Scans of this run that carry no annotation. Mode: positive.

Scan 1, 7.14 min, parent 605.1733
- Dominant (> 20 %): 113.026 142.943 154.972 180.999 184.883 201.039 243.015 270.234 398.989 463.190 476.229 527.231 537.395 538.397 540.392 561.209 575.238 601.626 602.485 603.404
- Intermediate (5–20 %): 282.308 295.853 441.130 485.504 539.403 563.248 586.327 602.383

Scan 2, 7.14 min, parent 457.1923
- Dominant (> 20 %): 142.884 161.006 169.119 171.097 184.897 201.119 209.091 214.915 244.146 245.822 290.092 302.137 339.323 348.725 372.264 382.339 387.195 390.429 397.171 403.143 406.928 419.506 431.531 442.389 448.126 450.189 453.531 455.381

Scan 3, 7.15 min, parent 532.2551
- Dominant (> 20 %): 115.015 115.034 134.040 140.145 143.016 145.021 159.105 186.092 199.117 244.834 262.113 274.814 284.331 301.218 315.189 363.170 383.156 399.952 413.195 516.299 530.383
- Intermediate (5–20 %): 397.742 468.711

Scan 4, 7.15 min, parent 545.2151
- Dominant (> 20 %): 135.120 162.941 186.940 188.924 199.018 200.856 218.977 231.008 235.975 236.942 240.966 254.964 281.242 283.252 298.749 328.089 329.108 329.142 330.129 331.108 331.151 340.964 357.254 437.239 457.294 477.238 505.202 511.836

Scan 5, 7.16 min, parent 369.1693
- Dominant (> 20 %): 130.999 182.198 183.959 184.886 209.114 241.937 253.159 284.291 316.169 324.314 328.785 330.820

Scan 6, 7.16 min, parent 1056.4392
- Dominant (> 20 %): 537.395 538.397 539.396
- Intermediate (5–20 %): 540.394

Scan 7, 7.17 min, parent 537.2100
- Dominant (> 20 %): 110.979 144.969 155.069 199.097 203.085 203.125 234.994 241.145 249.741 251.844 258.184 302.075 337.280 369.207 370.211 371.218 381.860 396.676 409.687 420.996 439.005 445.010 459.984 506.823 510.522 512.156 531.312 534.330

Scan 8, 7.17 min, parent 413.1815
- Dominant (> 20 %): 107.047 123.042 135.079 144.925 154.930 246.922 266.989 271.112 320.370 322.021 337.149 341.001 371.152 374.992 376.284 396.402
- Intermediate (5–20 %): 413.179

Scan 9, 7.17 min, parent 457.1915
- Dominant (> 20 %): 125.130 184.029 264.080 284.825 295.254 304.026 323.340 329.128 352.814 367.965 372.180 375.351 421.167 424.339 452.138 455.313 455.657
- Intermediate (5–20 %): 260.897 395.693

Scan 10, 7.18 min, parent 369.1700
- Dominant (> 20 %): 254.186 255.750 268.268 298.072 301.214 327.318 353.211 354.206 366.740

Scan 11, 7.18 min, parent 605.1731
- Dominant (> 20 %): 537.395 538.392 539.409 603.409
- Intermediate (5–20 %): 157.990 162.013 179.153 228.938 268.960 277.135 299.135 306.132 383.157 399.702 443.202 456.163 487.498 506.671 529.382 537.916 540.388 554.460 557.227 585.225 586.213 602.477 602.887 603.254

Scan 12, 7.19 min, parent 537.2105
- Dominant (> 20 %): 145.012 198.973 199.091 277.109 369.205 423.199 449.319 463.657 468.987
- Intermediate (5–20 %): 156.831 275.144 282.064 288.336 300.147 310.732 328.200 328.669 341.015 346.246 360.394 391.172 398.981 466.555 498.887 510.782 510.993 511.218 531.183

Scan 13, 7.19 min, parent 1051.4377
- Dominant (> 20 %): 537.394 538.397
- Intermediate (5–20 %): 539.396

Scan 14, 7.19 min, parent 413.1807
- Dominant (> 20 %): 202.997 226.879 265.958 295.182 345.158 352.373 352.784 371.170 374.414 377.242 411.183
- Intermediate (5–20 %): 279.955

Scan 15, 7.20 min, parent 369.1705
- Dominant (> 20 %): 134.914 149.966 208.110 227.074 233.790 251.032 269.273 274.906 281.920 301.166 324.325 340.188
- Intermediate (5–20 %): 310.139 357.954

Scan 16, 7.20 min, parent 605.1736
- Dominant (> 20 %): 537.396 603.409
- Intermediate (5–20 %): 124.081 180.996 182.026 189.913 214.979 229.987 251.174 273.950 291.097 309.964 327.163 358.154 444.065 472.264 500.239 534.316 537.878 538.393 539.383 543.223 557.407 560.804 565.120 602.476 603.023 603.461

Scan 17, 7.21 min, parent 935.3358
- Dominant (> 20 %): 171.065 421.253 422.263 537.389
- Intermediate (5–20 %): 147.996 153.056 181.119 191.799 242.910 259.090 263.065 302.050 321.155 341.217 358.233 362.244 373.232 395.938 402.847 416.442 419.314 423.239 423.271 427.237 538.367 559.387 613.385 933.640

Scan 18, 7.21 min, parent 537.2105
- Dominant (> 20 %): 98.987 120.927 145.014 151.143 205.982 221.104 225.144 235.000 257.079 303.144 327.843 347.191 369.206 370.205 371.193 383.168 390.358 422.761 422.953 447.519 465.901 485.491 491.857 496.294 503.704 504.817 505.121 510.346

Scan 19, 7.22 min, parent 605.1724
- Dominant (> 20 %): 186.035 303.141 346.183 463.186 500.351 537.396 538.393 601.484 603.397
- Intermediate (5–20 %): 144.988 181.983 184.880 185.078 194.998 216.139 252.080 284.100 320.872 363.101 374.240 439.159 449.306 479.201 515.249 536.167 536.208 558.248 602.349

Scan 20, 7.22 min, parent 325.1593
- Dominant (> 20 %): 118.859 118.930 124.048 131.004 134.940 136.941 143.003 144.935 162.936 164.928 164.947 176.119 176.951 180.944 181.055 196.112 201.932 202.971 208.971 213.148 218.978 220.969 250.963 259.144 288.062 289.056 297.141 323.104

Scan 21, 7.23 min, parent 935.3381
- Dominant (> 20 %): 107.870 216.918 262.848 282.950 314.105 357.149 372.156 406.671 415.938 421.243 456.196 537.398 538.383 780.454
- Intermediate (5–20 %): 171.066 172.067 249.119 313.175 320.857 321.131 354.828 416.304 421.191 422.246 422.254 422.307 538.397 604.339

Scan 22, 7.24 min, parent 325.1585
- Dominant (> 20 %): 134.940 142.996 153.019 161.003 162.934 162.977 163.992 164.931 167.000 178.943 180.941 182.934 184.975 190.929 190.981 194.918 196.921 199.018 212.184 218.978 224.987 230.989 232.738 232.994 234.997 247.012 273.042 275.035

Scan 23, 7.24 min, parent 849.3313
- Dominant (> 20 %): 537.390 538.388
- Intermediate (5–20 %): 115.024 129.986 133.984 143.016 147.085 161.039 184.886 201.860 269.952 291.885 306.881 308.284 329.219 335.225 336.217 366.236 426.345 426.707 536.374 537.485 539.399 540.378 540.429 595.049 779.518 789.985

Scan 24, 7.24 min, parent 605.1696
- Dominant (> 20 %): 295.129 487.211 537.395 538.400 539.379 544.225 561.224 603.236
- Intermediate (5–20 %): 162.936 191.017 197.097 221.095 289.127 293.122 325.275 417.209 472.112 509.168 525.154 526.377 538.118 539.415 543.201 558.210 569.320 585.225 603.386 603.441

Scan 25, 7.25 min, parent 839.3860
- Dominant (> 20 %): 145.952 226.952 227.951 258.821 258.942 292.967 304.091 318.200 325.270 371.151 516.298 537.391 538.378 539.400 566.143 831.579 837.556
- Intermediate (5–20 %): 101.073 107.969 128.955 347.143 356.134 379.902 393.194 539.363 541.475 579.255 781.294

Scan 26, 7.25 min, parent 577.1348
- Dominant (> 20 %): 168.943 170.934 172.934 180.937 186.951 206.886 212.965 240.957 242.981 249.115 251.073 269.877 317.107 319.187 334.111 409.129 417.209 441.656 471.304 500.150 505.201 528.292 531.210 552.282 575.370 575.439
- Intermediate (5–20 %): 222.945 411.138

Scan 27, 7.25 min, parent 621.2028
- Dominant (> 20 %): 155.019 162.936 166.936 170.938 183.786 184.999 197.779 200.098 221.089 224.953 243.947 254.958 277.039 281.002 308.277 369.286 409.117 409.147 413.158 439.009 449.302 460.273 537.107 537.385 538.406 577.333 578.324 579.342

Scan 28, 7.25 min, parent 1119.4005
- Dominant (> 20 %): 226.953 238.174 243.847 265.971 337.843 388.841 463.173 494.761 522.389 537.236 537.389 538.330 538.398 540.378
- Intermediate (5–20 %): 143.017 218.922 299.062 330.009 359.416 469.935 472.986 529.070 537.531 539.088 539.397 596.773 602.563 605.444

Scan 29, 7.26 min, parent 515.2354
- Dominant (> 20 %): 115.021 143.017
- Intermediate (5–20 %): 105.001 116.024 119.011 144.017 145.007 161.026 377.215
- Minor (≤ 5 %): 104.957 107.047 111.073 111.115 115.064 117.013 125.001 133.034 135.023 136.112 142.936 162.033 163.017 175.158 179.036 326.947 333.162 339.176 425.327

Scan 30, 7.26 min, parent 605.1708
- Dominant (> 20 %): 153.021 153.060 184.889 194.987 263.077 282.094 296.315 307.149 329.102 355.079 365.144 446.051 477.155 499.180 515.231 521.394 537.393 538.399 539.400 543.204 544.217 545.186 603.256 603.385
- Intermediate (5–20 %): 277.132 293.120 301.121 500.195

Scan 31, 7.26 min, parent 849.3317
- Dominant (> 20 %): 537.391 538.399
- Intermediate (5–20 %): 137.063 143.017 156.936 161.036 184.889 200.862 252.874 294.864 333.129 335.229 337.097 337.134 337.726 403.182 410.081 475.257 535.089 536.098 538.146 539.395 539.448 540.396 564.312 807.998 808.044 808.984

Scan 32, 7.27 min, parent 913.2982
- Dominant (> 20 %): 399.209 400.210
- Intermediate (5–20 %): 161.125 194.876 243.074 307.345 358.112 393.735 401.207 538.406
- Minor (≤ 5 %): 156.137 204.961 205.243 243.934 255.050 259.032 273.891 298.189 308.155 319.123 397.199 398.934 400.103 417.218 425.803 432.896 537.377 587.306

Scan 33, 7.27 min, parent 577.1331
- Dominant (> 20 %): 141.051 148.052 158.962 162.931 167.933 168.933 170.933 186.951 205.092 222.945 240.957 242.964 243.962 248.193 252.985 269.230 288.319 378.116 409.143 410.151 501.188 573.507 573.831 574.417 575.385
- Intermediate (5–20 %): 231.108 368.128 411.158

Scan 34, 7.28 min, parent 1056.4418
- Dominant (> 20 %): 537.393 538.396 539.395
- Intermediate (5–20 %): 540.395
- Minor (≤ 5 %): 541.395

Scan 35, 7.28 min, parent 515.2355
- Dominant (> 20 %): 105.000 115.021 143.017 161.028
- Intermediate (5–20 %): 97.102 103.019 106.950 109.068 115.041 117.022 119.016 133.033 144.020 145.011 227.128 252.884
- Minor (≤ 5 %): 106.004 116.023 134.030 139.072 142.955 146.009 211.883 329.204

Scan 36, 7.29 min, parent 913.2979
- Dominant (> 20 %): 399.208
- Intermediate (5–20 %): 138.088 179.132 351.175 400.215 401.202 402.213 537.103 537.396 693.357 910.662
- Minor (≤ 5 %): 129.988 169.044 175.032 191.102 234.119 270.967 336.152 342.667 349.845 358.294 358.326 366.244 367.914 397.183 538.409 644.277 911.613

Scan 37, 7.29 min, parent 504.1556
- Dominant (> 20 %): 107.049 147.095 148.038 183.056 184.886 236.130 245.095 269.218 283.161 323.154 327.048 346.799 357.130 401.139 442.297 444.359 446.309 446.522 460.176 472.753 501.313 501.374 502.267 502.325 502.386
- Intermediate (5–20 %): 312.390

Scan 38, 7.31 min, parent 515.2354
- Dominant (> 20 %): 115.021 143.015
- Intermediate (5–20 %): 105.001 106.005 116.023 119.020 133.031 144.019 145.010 161.027
- Minor (≤ 5 %): 96.019 106.996 114.016 133.170 135.025 158.972 162.028 184.891 295.193 314.822 323.057 329.207 367.281 430.163 466.258 504.737 505.403 512.092

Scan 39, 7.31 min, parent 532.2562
- Dominant (> 20 %): 105.006 115.024 119.087 123.935 133.028 142.834 143.018 145.010 146.923 161.026 184.891 307.014 315.169 350.273 355.143 385.161 403.191 472.459 482.378 529.345
- Intermediate (5–20 %): 530.386
- Minor (≤ 5 %): 476.725

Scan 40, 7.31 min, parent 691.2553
- Dominant (> 20 %): 113.058 146.969 173.077 227.954 258.712 297.828 329.084 354.881 365.129 386.127 417.242 447.233 457.324 497.164 509.012 537.388 538.401 570.304 605.435 609.060 620.414 621.471 625.342 631.019 655.968 675.565 678.568 689.384

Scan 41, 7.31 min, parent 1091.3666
- Dominant (> 20 %): 240.959 242.960 409.144 411.139 577.335 578.331 579.328
- Intermediate (5–20 %): 241.965 257.082 257.254 354.839 360.157 409.179 442.100 507.136 515.259 538.395 560.875 571.074 575.339 575.429 577.229 577.403 580.243 580.337 581.168 581.408 777.289

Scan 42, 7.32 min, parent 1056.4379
- Dominant (> 20 %): 537.394 538.396 539.396
- Intermediate (5–20 %): 540.395
- Minor (≤ 5 %): 541.400

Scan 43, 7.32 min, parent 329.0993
- Dominant (> 20 %): 96.938 116.933 116.994 118.926 124.017 130.997 134.944 145.948 156.956 157.011 158.954 162.945 169.023 180.949 182.056 186.987 204.984 216.980 220.980 230.999 232.994 240.265
- Intermediate (5–20 %): 104.916 108.927 132.931 142.946 208.981 247.009

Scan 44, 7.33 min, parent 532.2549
- Dominant (> 20 %): 96.905 104.998 115.020 117.000 119.019 143.018 144.023 160.065 329.232 369.217 471.360
- Intermediate (5–20 %): 145.009 181.084 216.983 235.137 238.015 239.125 371.243 376.148 414.340 477.020 496.130 529.391 530.302 530.371
- Minor (≤ 5 %): 479.811

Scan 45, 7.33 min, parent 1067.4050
- Dominant (> 20 %): 553.232 553.364 554.372
- Intermediate (5–20 %): 184.886 265.958 308.232 314.864 452.789 487.005 506.966 537.392 537.476 538.196 538.400 549.657 551.398 551.423 551.871 553.261 553.463 554.268 554.301 554.506 555.370 556.399 558.177 633.305 1007.916

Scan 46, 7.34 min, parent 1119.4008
- Dominant (> 20 %): 537.391 538.392
- Intermediate (5–20 %): 129.989 143.010 162.941 224.899 226.951 231.008 254.961 275.068 279.090 325.046 327.865 368.793 379.208 432.445 465.480 469.159 535.036 535.863 537.093 537.984 539.389 546.386 548.295 603.392 604.413 607.312

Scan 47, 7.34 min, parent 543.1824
- Dominant (> 20 %): 104.998 113.910 132.959 134.941 137.939 150.022 162.939 164.942 166.076 166.932 168.943 185.119 185.888 192.917 202.961 220.982 231.000 234.265 234.948 236.954 249.012 289.083 330.107 372.202 409.135 539.393 540.391 541.398

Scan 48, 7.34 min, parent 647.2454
- Dominant (> 20 %): 121.017 123.010 123.026 130.160 133.071 134.995 137.007 138.011 139.007 154.010 175.061 193.163 233.949 315.090 315.221 336.841 343.190 349.156 350.146 383.425 397.825 409.437 473.471 537.390 538.408 603.536 631.198 643.579

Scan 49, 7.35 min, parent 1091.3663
- Dominant (> 20 %): 240.956 577.332 578.337 579.329
- Intermediate (5–20 %): 147.145 322.921 409.148 411.134 411.155 412.135 474.849 539.388 545.014 580.336 581.323
- Minor (≤ 5 %): 186.954 296.853 332.189 352.145 353.173 372.948 410.155 441.255 452.933 462.176 462.972 575.124 575.443

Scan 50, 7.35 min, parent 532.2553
- Dominant (> 20 %): 143.016 161.031 175.050 209.004 416.348
- Intermediate (5–20 %): 115.024 119.026 133.032 144.014 175.082 177.113 178.092 179.033 190.995 214.000 235.000 284.261 333.180 342.251 343.666 432.056 488.332 514.459 529.387 530.376 532.252
- Minor (≤ 5 %): 111.035

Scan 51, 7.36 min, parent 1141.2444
- Dominant (> 20 %): 317.117 537.391 538.399 627.233 628.233
- Intermediate (5–20 %): 318.119 333.108 539.392 629.234
- Minor (≤ 5 %): 121.018 217.135 281.983 330.913 332.182 332.861 353.068 371.122 397.198 443.398 521.616 535.393 540.378 616.914 630.218 953.761

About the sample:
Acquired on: maXis
Preparation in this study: Compounds diluted from 10 mM DMSO stock into methanol to 10 µM; Kinetex C18 column, 7 min water-acetonitrile gradient with 0.1% formic acid, Bruker maXis qTOF, positive ESI, data-dependent MS/MS.
Study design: A library of natural product phytochemical standards was analysed by LC-MS/MS to build spectral library entries. Each well holds a pooled mixture of compounds from one library plate row, with no biological comparison.
Run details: extract: methanol; material: HETISINE; method: Bruker maXis qTOF, C18, positive ESI, data-dependent MS/MS; run type: standard
Data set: Pretwick Phytochemical Library (NIH)
